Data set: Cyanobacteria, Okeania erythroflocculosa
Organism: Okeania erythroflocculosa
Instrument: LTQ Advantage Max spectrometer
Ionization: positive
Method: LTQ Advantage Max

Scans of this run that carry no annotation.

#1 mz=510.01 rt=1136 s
184.0659 | 195 / 207.1211 | 138 / 232.0270 | 244 / 236.2573 | 167 / 254.1073 | 197 / 303.2550 | 252 / 417.1695 | 253 / 437.3314 | 410 / 466.2990 | 244 / 467.4579 | 175 / 481.4087 | 360 / 482.2497 | 999 / 483.4185 | 510 / 491.3120 | 294 / 492.4680 | 247 / 493.9356 | 233 / 496.4266 | 252 / 501.2356 | 192

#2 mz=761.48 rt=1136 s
422.4236 | 116 / 500.7792 | 271 / 504.2607 | 155 / 513.6973 | 496 / 514.7801 | 288 / 599.6235 | 245 / 604.6425 | 119 / 614.2316 | 120 / 615.2819 | 126 / 653.1899 | 112 / 669.2770 | 999 / 686.1933 | 117 / 697.2118 | 433 / 703.4503 | 241 / 714.1302 | 188 / 729.5959 | 230 / 743.3497 | 113 / 744.4553 | 255

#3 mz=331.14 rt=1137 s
162.9207 | 116 / 167.0734 | 175 / 175.0533 | 343 / 181.1002 | 106 / 182.0851 | 78 / 187.1640 | 166 / 189.1206 | 75 / 203.2607 | 89 / 211.1356 | 77 / 215.1874 | 310 / 243.1582 | 199 / 248.8408 | 80 / 257.0772 | 122 / 266.1117 | 89 / 271.0239 | 366 / 285.2919 | 105 / 299.2719 | 214 / 312.8370 | 999

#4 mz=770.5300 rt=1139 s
346.2763 | 22 / 613.4977 | 126 / 614.5518 | 31 / 629.4669 | 31 / 630.3474 | 13 / 673.4421 | 999 / 674.4907 | 225 / 710.5167 | 521 / 711.5262 | 168 / 740.5206 | 12 / 752.4950 | 23

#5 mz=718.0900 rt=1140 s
364.7032 | 69 / 467.3035 | 54 / 493.4800 | 88 / 524.0199 | 78 / 603.1053 | 44 / 604.4614 | 54 / 605.2188 | 63 / 641.8468 | 68 / 656.2388 | 46 / 671.5925 | 102 / 672.5386 | 51 / 674.1758 | 141 / 685.1570 | 999 / 686.2909 | 228 / 687.4133 | 80 / 690.2233 | 44 / 699.5767 | 174 / 700.4431 | 249

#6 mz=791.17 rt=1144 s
464.2566 | 691 / 487.6885 | 127 / 498.2057 | 66 / 515.5013 | 175 / 523.3799 | 142 / 524.1216 | 999 / 524.9321 | 84 / 534.1228 | 68 / 545.1617 | 84 / 649.4349 | 114 / 650.3530 | 166 / 693.7208 | 71 / 717.8246 | 151 / 731.5599 | 92 / 733.6631 | 99 / 744.1071 | 66 / 772.3763 | 288 / 773.5236 | 85

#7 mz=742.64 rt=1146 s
316.2588 | 10 / 380.4522 | 50 / 680.9269 | 227 / 681.5515 | 999 / 682.5184 | 259 / 683.5873 | 35

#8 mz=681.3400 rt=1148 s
316.2739 | 106 / 342.1923 | 98 / 399.3122 | 122 / 401.2504 | 112 / 446.2656 | 96 / 458.3589 | 502 / 459.4693 | 655 / 460.4614 | 254 / 529.5302 | 103 / 537.4872 | 137 / 556.6459 | 123 / 557.5447 | 299 / 567.3619 | 126 / 621.4255 | 999 / 635.5168 | 113 / 649.2761 | 182 / 662.5277 | 414 / 663.3632 | 270

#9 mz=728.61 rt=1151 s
304.2938 | 34 / 387.2115 | 32 / 447.1882 | 22 / 457.3538 | 11 / 478.2878 | 43 / 543.4581 | 30 / 544.5600 | 16 / 559.4391 | 18 / 571.3375 | 33 / 572.4376 | 15 / 603.4247 | 191 / 604.6016 | 63 / 631.3857 | 135 / 632.4830 | 27 / 668.4552 | 999 / 669.4756 | 384 / 683.4810 | 73 / 684.6345 | 12

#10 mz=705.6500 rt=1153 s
363.1260 | 255 / 441.3009 | 240 / 496.4697 | 500 / 518.3046 | 270 / 521.3935 | 370 / 585.3115 | 366 / 586.6531 | 460 / 607.3470 | 537 / 617.9741 | 444 / 619.5916 | 529 / 642.9443 | 270 / 646.5903 | 310 / 661.5250 | 999 / 662.3311 | 232 / 673.2839 | 451 / 686.8793 | 476 / 687.5898 | 478 / 689.8315 | 328

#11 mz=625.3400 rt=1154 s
492.3327 | 12 / 521.2104 | 22 / 537.3542 | 22 / 538.3259 | 180 / 539.5076 | 11 / 547.2144 | 17 / 564.7030 | 19 / 565.3700 | 175 / 566.2856 | 183 / 567.2773 | 17 / 579.3473 | 11 / 581.2012 | 95 / 593.2506 | 20 / 597.2670 | 20 / 606.7200 | 61 / 607.5111 | 999 / 608.3999 | 999

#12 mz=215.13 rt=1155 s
83.9144 | 35 / 95.0635 | 61 / 106.9608 | 77 / 118.9322 | 125 / 121.1294 | 55 / 131.0509 | 216 / 144.9468 | 265 / 154.9201 | 125 / 157.1037 | 250 / 159.0974 | 890 / 163.0498 | 67 / 165.1922 | 97 / 173.0730 | 207 / 174.0256 | 58 / 179.1474 | 109 / 187.0052 | 338 / 197.1393 | 999 / 204.9728 | 37

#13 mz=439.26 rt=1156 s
169.1867 | 15 / 182.9838 | 14 / 197.0338 | 43 / 219.0077 | 209 / 237.0468 | 576 / 238.1362 | 29 / 279.1089 | 999 / 280.2175 | 35 / 357.2191 | 12 / 420.2483 | 27 / 425.4433 | 11

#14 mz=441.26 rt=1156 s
169.2006 | 13 / 184.9871 | 16 / 197.1068 | 35 / 219.0482 | 194 / 220.1279 | 12 / 237.0907 | 554 / 238.1409 | 43 / 239.1615 | 11 / 279.0711 | 999 / 280.0682 | 69 / 281.1838 | 16 / 413.0756 | 10 / 414.1530 | 11 / 423.3983 | 11 / 426.2546 | 29 / 427.2965 | 26 / 441.2637 | 35

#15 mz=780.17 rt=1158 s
282.2131 | 60 / 283.2191 | 46 / 465.1682 | 42 / 478.1328 | 734 / 479.3722 | 100 / 509.9998 | 40 / 520.6154 | 45 / 537.1428 | 155 / 538.0592 | 999 / 542.2377 | 39 / 607.1038 | 40 / 610.2341 | 45 / 631.1269 | 55 / 631.7811 | 35 / 639.3214 | 59 / 748.2164 | 37 / 761.3600 | 84 / 762.4998 | 104

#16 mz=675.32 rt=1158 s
557.3113 | 999 / 588.3701 | 209 / 615.2654 | 151 / 616.4166 | 161 / 631.3021 | 19 / 643.2745 | 963 / 647.2964 | 36

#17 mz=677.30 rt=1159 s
557.6248 | 240 / 558.3840 | 928 / 559.3277 | 903 / 588.7076 | 30 / 589.3816 | 166 / 590.4053 | 146 / 616.5477 | 35 / 617.3654 | 101 / 618.3266 | 39 / 619.4879 | 17 / 632.3026 | 18 / 633.3591 | 17 / 643.5872 | 84 / 644.2612 | 999 / 645.2263 | 910 / 648.1907 | 48 / 649.2618 | 42

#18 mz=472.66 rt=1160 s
144.1118 | 62 / 162.2117 | 39 / 200.1873 | 16 / 236.0959 | 999 / 237.2866 | 108 / 311.1838 | 44 / 351.3410 | 18 / 443.4054 | 13 / 444.3282 | 73 / 445.4326 | 31 / 454.3800 | 465 / 455.3597 | 121 / 457.2166 | 22 / 458.3416 | 53

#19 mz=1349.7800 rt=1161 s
394.8026 | 32 / 414.1138 | 31 / 441.2426 | 36 / 442.1815 | 30 / 469.3895 | 117 / 470.3250 | 78 / 513.1554 | 65 / 514.2017 | 63 / 525.5512 | 24 / 557.4393 | 124 / 600.2067 | 99 / 615.3884 | 703 / 616.3369 | 369 / 643.2463 | 999 / 674.0651 | 319 / 675.1660 | 579 / 1316.1125 | 195 / 1316.9425 | 188

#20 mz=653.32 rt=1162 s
535.3560 | 369 / 536.3572 | 50 / 561.4076 | 15 / 566.3571 | 18 / 578.1183 | 17 / 579.3019 | 80 / 580.4166 | 18 / 589.2471 | 10 / 593.6685 | 40 / 594.3070 | 204 / 595.2014 | 34 / 607.2831 | 10 / 621.2870 | 999 / 622.2692 | 152 / 635.2795 | 19

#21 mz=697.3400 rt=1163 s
519.2477 | 127 / 578.2922 | 114 / 579.2188 | 175 / 605.3146 | 171 / 606.5994 | 339 / 607.3506 | 999 / 608.3004 | 199 / 611.2823 | 105 / 615.3513 | 293 / 616.3165 | 130 / 633.2739 | 101 / 637.2915 | 210 / 638.2849 | 97 / 643.3105 | 129 / 665.2501 | 959 / 666.2748 | 392 / 669.3181 | 678 / 670.2872 | 290

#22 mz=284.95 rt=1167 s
88.0308 | 999 / 90.9070 | 41 / 101.9417 | 328 / 109.1154 | 54 / 140.9082 | 36 / 158.1447 | 43 / 158.9545 | 115 / 177.0580 | 123 / 211.1112 | 53 / 223.1178 | 128 / 225.0561 | 52 / 227.2151 | 82 / 239.2649 | 82 / 253.1502 | 132 / 255.1499 | 409 / 257.1230 | 126 / 267.1841 | 159 / 268.2921 | 53

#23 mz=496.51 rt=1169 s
144.0752 | 58 / 159.1262 | 21 / 184.1193 | 146 / 200.2268 | 18 / 236.1228 | 999 / 237.2957 | 97 / 243.2407 | 27 / 261.1845 | 22 / 290.3585 | 22 / 335.2205 | 34 / 436.1874 | 18 / 467.2158 | 28 / 468.2417 | 34 / 469.3930 | 65 / 478.3341 | 626 / 479.4135 | 96 / 481.2690 | 112 / 482.3142 | 107

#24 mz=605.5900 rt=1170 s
437.3843 | 195 / 500.4575 | 106 / 501.1837 | 460 / 502.3775 | 300 / 527.3079 | 301 / 529.3761 | 999 / 530.4434 | 742 / 544.7322 | 111 / 545.3560 | 414 / 546.1485 | 273 / 546.7627 | 108 / 555.2851 | 117 / 561.2756 | 371 / 562.4572 | 106 / 574.2970 | 105 / 586.4634 | 157 / 587.3914 | 193 / 588.4204 | 132

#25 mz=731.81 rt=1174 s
236.2965 | 297 / 471.6705 | 172 / 476.5008 | 212 / 504.3567 | 880 / 514.4980 | 166 / 522.4335 | 583 / 531.1054 | 163 / 546.8230 | 155 / 561.7910 | 162 / 591.3197 | 186 / 614.4680 | 166 / 673.4177 | 273 / 681.3150 | 305 / 699.0280 | 629 / 700.2440 | 280 / 701.4293 | 310 / 713.4504 | 280 / 714.1774 | 999

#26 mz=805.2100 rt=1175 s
271.0432 | 25 / 328.7921 | 23 / 478.1882 | 551 / 492.4267 | 28 / 502.4354 | 41 / 520.5682 | 64 / 527.1843 | 999 / 528.3503 | 90 / 537.5827 | 250 / 538.1854 | 573 / 550.0880 | 31 / 605.3530 | 464 / 606.2814 | 58 / 631.3635 | 20 / 636.3238 | 87 / 731.9032 | 35 / 786.4926 | 50 / 787.3502 | 36

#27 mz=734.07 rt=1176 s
409.3574 | 75 / 428.4431 | 51 / 446.6944 | 93 / 447.4984 | 100 / 456.4415 | 110 / 474.4497 | 155 / 478.3376 | 381 / 479.3009 | 866 / 496.3058 | 46 / 505.4984 | 90 / 523.6953 | 141 / 537.9462 | 491 / 539.1740 | 999 / 671.4873 | 46 / 673.2808 | 64 / 676.3779 | 103 / 715.5315 | 114 / 716.7885 | 92

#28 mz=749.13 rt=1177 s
324.2649 | 89 / 410.4015 | 80 / 469.0550 | 124 / 520.5959 | 70 / 537.4253 | 81 / 576.4698 | 88 / 631.4021 | 188 / 632.4684 | 132 / 633.9750 | 139 / 674.9293 | 117 / 675.5374 | 190 / 684.1124 | 76 / 690.3419 | 382 / 716.1849 | 999 / 717.3429 | 913 / 718.4025 | 185 / 730.5076 | 179 / 731.5769 | 107

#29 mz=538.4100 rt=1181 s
178.1475 | 38 / 179.2143 | 56 / 305.2053 | 22 / 379.1532 | 200 / 386.2102 | 48 / 388.4588 | 25 / 421.3983 | 26 / 435.4620 | 42 / 451.3911 | 39 / 465.4037 | 30 / 476.4043 | 43 / 478.0274 | 999 / 478.7965 | 37 / 495.5916 | 83 / 505.2409 | 79 / 514.1396 | 38 / 520.4903 | 162 / 521.6624 | 68

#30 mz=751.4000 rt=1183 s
282.2375 | 17 / 355.7827 | 62 / 356.4141 | 20 / 365.1916 | 28 / 385.9626 | 294 / 450.2847 | 91 / 451.5548 | 12 / 478.1999 | 271 / 479.2343 | 44 / 589.4214 | 24 / 590.3475 | 14 / 672.4777 | 15 / 691.7608 | 94 / 710.4585 | 884 / 711.4489 | 278 / 712.4089 | 18 / 721.6477 | 999 / 722.6512 | 16

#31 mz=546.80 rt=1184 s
162.1563 | 30 / 200.1813 | 22 / 201.1095 | 12 / 218.1461 | 32 / 236.0955 | 999 / 237.0746 | 108 / 290.1767 | 35 / 370.2893 | 42 / 385.4239 | 24 / 410.2672 | 12 / 425.0674 | 19 / 438.3200 | 13 / 528.3604 | 589 / 529.4291 | 215

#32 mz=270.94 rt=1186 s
97.0419 | 46 / 104.9087 | 66 / 125.1060 | 128 / 147.0851 | 999 / 149.0757 | 46 / 157.0983 | 111 / 159.1760 | 136 / 163.0265 | 84 / 165.1571 | 64 / 172.9039 | 82 / 187.1036 | 91 / 197.1279 | 69 / 200.9628 | 200 / 210.7937 | 129 / 214.0213 | 71 / 250.7759 | 103 / 253.2186 | 458 / 256.0543 | 374

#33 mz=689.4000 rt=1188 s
571.3240 | 849 / 602.3252 | 113 / 629.3614 | 81 / 630.3237 | 128 / 657.1989 | 999 / 661.3336 | 26

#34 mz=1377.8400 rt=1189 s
441.0621 | 30 / 441.6746 | 43 / 469.2664 | 90 / 470.3367 | 49 / 513.3558 | 72 / 514.3271 | 32 / 525.3778 | 18 / 569.3992 | 27 / 571.4586 | 162 / 602.2428 | 52 / 614.2427 | 63 / 629.2985 | 504 / 630.3771 | 353 / 657.2014 | 999 / 688.0519 | 235 / 689.1552 | 316 / 1317.9520 | 31 / 1344.5901 | 259

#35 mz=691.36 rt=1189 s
499.3943 | 14 / 571.4884 | 106 / 572.3301 | 448 / 573.3303 | 799 / 603.2571 | 105 / 604.3674 | 103 / 630.8149 | 19 / 631.4163 | 67 / 632.4032 | 58 / 657.6112 | 65 / 658.3358 | 572 / 659.2924 | 999 / 662.1954 | 22 / 663.3280 | 27

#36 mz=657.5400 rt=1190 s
236.2025 | 10 / 428.4255 | 36 / 429.4035 | 16 / 446.3531 | 69 / 447.4422 | 10 / 613.3192 | 24 / 614.2738 | 19 / 625.2863 | 12 / 629.3451 | 847 / 630.3633 | 452 / 639.3112 | 999

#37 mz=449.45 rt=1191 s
223.1518 | 60 / 273.1544 | 19 / 291.1205 | 337 / 291.9027 | 11 / 333.1123 | 477 / 351.1866 | 554 / 352.3156 | 19 / 389.1522 | 999 / 390.3051 | 33 / 393.1138 | 643 / 394.1935 | 11 / 421.3127 | 15 / 434.1900 | 15

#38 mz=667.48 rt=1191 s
549.3616 | 152 / 550.4785 | 29 / 607.2458 | 16 / 608.3051 | 108 / 609.3044 | 17 / 635.3063 | 999 / 636.3093 | 232 / 649.3400 | 10

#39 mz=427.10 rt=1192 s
282.2172 | 25 / 301.2207 | 22 / 324.1658 | 16 / 332.9741 | 19 / 385.3080 | 28 / 386.2105 | 23 / 397.3860 | 75 / 398.2000 | 71 / 399.2367 | 285 / 400.3697 | 17 / 401.2650 | 16 / 403.7624 | 23 / 409.3540 | 59 / 410.2758 | 89 / 411.2568 | 322 / 412.2312 | 999 / 413.2860 | 950 / 425.4194 | 55

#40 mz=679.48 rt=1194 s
619.3856 | 238 / 620.4092 | 999 / 621.4130 | 222 / 647.4752 | 15

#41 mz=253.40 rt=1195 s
95.0999 | 99 / 109.0092 | 137 / 154.9572 | 253 / 160.8288 | 83 / 170.9186 | 76 / 172.0417 | 103 / 175.1643 | 71 / 178.0297 | 57 / 191.2021 | 68 / 195.0500 | 272 / 197.1812 | 272 / 203.2248 | 109 / 208.9897 | 113 / 217.1826 | 130 / 221.1703 | 370 / 225.2470 | 302 / 235.0446 | 999 / 238.2087 | 50

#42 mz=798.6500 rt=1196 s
346.2544 | 14 / 475.2395 | 11 / 491.5076 | 18 / 641.4586 | 120 / 642.6765 | 42 / 695.5125 | 20 / 701.5302 | 999 / 702.4878 | 321 / 738.4990 | 438 / 739.5460 | 176

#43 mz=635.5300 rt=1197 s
499.3239 | 58 / 500.3219 | 45 / 532.5490 | 35 / 533.3634 | 320 / 534.3535 | 125 / 557.2964 | 111 / 558.2596 | 45 / 560.9965 | 41 / 575.3566 | 165 / 576.2942 | 107 / 577.3971 | 35 / 591.3972 | 191 / 592.3371 | 73 / 603.1970 | 277 / 604.2864 | 111 / 607.2656 | 82 / 617.3170 | 999 / 618.4272 | 358

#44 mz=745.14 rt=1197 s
334.2377 | 46 / 380.3356 | 942 / 381.4502 | 924 / 382.4670 | 102 / 439.4878 | 228 / 440.4152 | 245 / 441.4321 | 53 / 492.3394 | 37 / 494.3779 | 40 / 519.2635 | 999 / 535.1531 | 227 / 551.1254 | 295 / 583.6277 | 284 / 709.5446 | 46 / 713.2426 | 95 / 726.4581 | 53 / 727.4564 | 67 / 729.0162 | 49

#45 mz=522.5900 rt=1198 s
162.1030 | 56 / 199.9312 | 25 / 218.0623 | 13 / 236.1025 | 999 / 237.1822 | 84 / 384.2188 | 11 / 401.2883 | 10 / 478.1953 | 14 / 479.2904 | 19 / 493.3018 | 57 / 494.3439 | 57 / 495.3893 | 27 / 504.3358 | 484 / 505.3721 | 124 / 507.2358 | 128 / 508.3293 | 103

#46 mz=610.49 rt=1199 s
516.3839 | 40 / 531.5045 | 25 / 532.3983 | 210 / 533.3881 | 42 / 550.3745 | 25 / 559.6741 | 13 / 560.2993 | 97 / 561.3702 | 26 / 564.3883 | 37 / 578.2908 | 70 / 579.3307 | 16 / 592.2332 | 999 / 593.3717 | 188

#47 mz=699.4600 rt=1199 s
379.3450 | 75 / 469.2197 | 87 / 497.2626 | 83 / 537.5204 | 78 / 566.3036 | 107 / 606.5151 | 113 / 626.0602 | 78 / 638.3975 | 81 / 639.5801 | 109 / 640.3932 | 168 / 641.2747 | 185 / 649.3132 | 113 / 656.3739 | 105 / 667.2290 | 999 / 668.2566 | 135 / 680.5674 | 310 / 681.4458 | 376 / 682.6069 | 138

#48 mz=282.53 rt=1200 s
87.9650 | 999 / 94.9613 | 76 / 97.0282 | 47 / 106.9579 | 90 / 109.0724 | 40 / 111.0847 | 36 / 121.0775 | 114 / 125.0990 | 40 / 135.0125 | 102 / 142.1216 | 41 / 149.1407 | 43 / 156.1514 | 264 / 170.0985 | 396 / 177.0599 | 608 / 184.1743 | 599 / 195.1470 | 205 / 198.1100 | 432 / 212.0957 | 378

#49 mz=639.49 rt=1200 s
521.3001 | 76 / 524.3129 | 73 / 547.2553 | 46 / 551.3153 | 74 / 552.2736 | 74 / 553.4006 | 38 / 565.2482 | 301 / 566.3298 | 124 / 576.4278 | 40 / 579.4672 | 56 / 580.2785 | 282 / 581.2585 | 98 / 589.2896 | 63 / 607.2720 | 999 / 608.2471 | 840 / 609.3222 | 180 / 621.2910 | 631 / 622.2890 | 103

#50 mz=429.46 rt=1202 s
358.3314 | 30 / 359.4108 | 22 / 369.3414 | 55 / 375.3419 | 25 / 385.2651 | 33 / 386.2539 | 65 / 387.3229 | 51 / 388.3138 | 27 / 400.4195 | 135 / 401.3571 | 184 / 402.3365 | 190 / 403.3305 | 24 / 411.3943 | 53 / 412.3459 | 59 / 413.4561 | 268 / 414.2921 | 999 / 415.2785 | 848 / 427.4072 | 53

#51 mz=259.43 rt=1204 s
108.9254 | 69 / 119.0176 | 100 / 120.8769 | 59 / 133.1163 | 91 / 145.0740 | 63 / 157.0941 | 56 / 159.1457 | 322 / 171.1376 | 234 / 173.1561 | 56 / 175.0756 | 863 / 177.1730 | 88 / 185.1884 | 190 / 189.1199 | 66 / 201.2129 | 332 / 203.1347 | 83 / 215.1348 | 129 / 217.2019 | 154 / 241.2071 | 999

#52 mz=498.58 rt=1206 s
144.0651 | 27 / 162.1378 | 32 / 236.1471 | 999 / 237.2619 | 87 / 274.9968 | 30 / 276.1280 | 60 / 335.3958 | 55 / 336.1871 | 124 / 337.2514 | 54 / 438.0657 | 48 / 442.8277 | 33 / 443.4939 | 37 / 469.2067 | 45 / 470.2885 | 60 / 480.3968 | 373 / 481.4024 | 109 / 483.3394 | 49 / 484.3604 | 109

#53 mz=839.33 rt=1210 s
489.3665 | 14 / 503.5800 | 32 / 511.4144 | 13 / 521.4043 | 41 / 525.5466 | 15 / 539.3964 | 42 / 561.2391 | 18 / 595.5343 | 170 / 611.3558 | 21 / 613.4360 | 999 / 631.5065 | 23 / 715.2623 | 16 / 729.4790 | 14 / 741.4939 | 14 / 747.1676 | 13 / 785.3357 | 20 / 802.9974 | 14 / 821.4363 | 183

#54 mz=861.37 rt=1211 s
341.1901 | 28 / 375.2896 | 80 / 503.1987 | 12 / 582.1006 | 15 / 583.2618 | 221 / 601.1659 | 259 / 635.4316 | 999 / 743.5739 | 14 / 842.6047 | 12 / 843.5194 | 31

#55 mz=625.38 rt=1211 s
476.1880 | 40 / 477.3672 | 43 / 491.6544 | 41 / 492.3032 | 128 / 493.3079 | 94 / 503.2159 | 51 / 521.2830 | 240 / 522.4443 | 85 / 537.3427 | 79 / 538.3394 | 386 / 539.3938 | 89 / 565.2716 | 707 / 566.2399 | 268 / 580.6729 | 46 / 581.3424 | 274 / 582.2920 | 75 / 607.2988 | 999 / 608.3458 | 395

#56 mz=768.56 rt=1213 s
330.2039 | 88 / 331.3450 | 15 / 344.3662 | 39 / 413.1401 | 16 / 461.1828 | 15 / 478.1975 | 15 / 487.4298 | 18 / 497.3905 | 13 / 694.5226 | 999 / 695.5248 | 395 / 708.4975 | 785 / 709.5557 | 327 / 749.6270 | 11

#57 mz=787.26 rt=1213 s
241.2357 | 91 / 259.1847 | 254 / 285.2567 | 120 / 333.1247 | 68 / 449.2776 | 22 / 485.3829 | 32 / 511.1149 | 108 / 523.1265 | 25 / 541.3298 | 29 / 543.5324 | 90 / 559.2084 | 129 / 560.5936 | 92 / 561.3892 | 999 / 614.5066 | 49 / 733.3944 | 41 / 751.4304 | 51 / 768.2727 | 38 / 769.2699 | 96

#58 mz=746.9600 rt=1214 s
381.9517 | 161 / 383.2872 | 177 / 461.3941 | 176 / 487.4090 | 503 / 493.5763 | 163 / 519.5156 | 150 / 555.4253 | 205 / 559.6946 | 351 / 584.4780 | 472 / 591.2164 | 950 / 592.5045 | 169 / 629.0549 | 304 / 631.3892 | 169 / 673.4538 | 261 / 697.7346 | 151 / 714.0343 | 239 / 715.1351 | 999 / 728.4178 | 342

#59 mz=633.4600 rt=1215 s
497.3677 | 72 / 498.3456 | 61 / 525.2772 | 57 / 531.3519 | 325 / 532.4064 | 104 / 555.2122 | 65 / 556.1847 | 42 / 569.1696 | 37 / 573.2063 | 185 / 574.3041 | 130 / 587.1852 | 41 / 589.2613 | 199 / 590.3798 | 81 / 601.2281 | 349 / 602.2418 | 127 / 605.2651 | 70 / 615.3376 | 999 / 616.4004 | 357

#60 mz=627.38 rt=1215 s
494.3057 | 40 / 521.2347 | 37 / 522.4753 | 67 / 523.2985 | 188 / 524.5739 | 37 / 538.6428 | 104 / 539.5543 | 270 / 540.3716 | 682 / 541.4677 | 81 / 565.2660 | 41 / 566.6372 | 114 / 567.3575 | 523 / 568.2886 | 163 / 581.2398 | 50 / 583.2074 | 575 / 584.3224 | 60 / 609.2423 | 999 / 610.3501 | 126
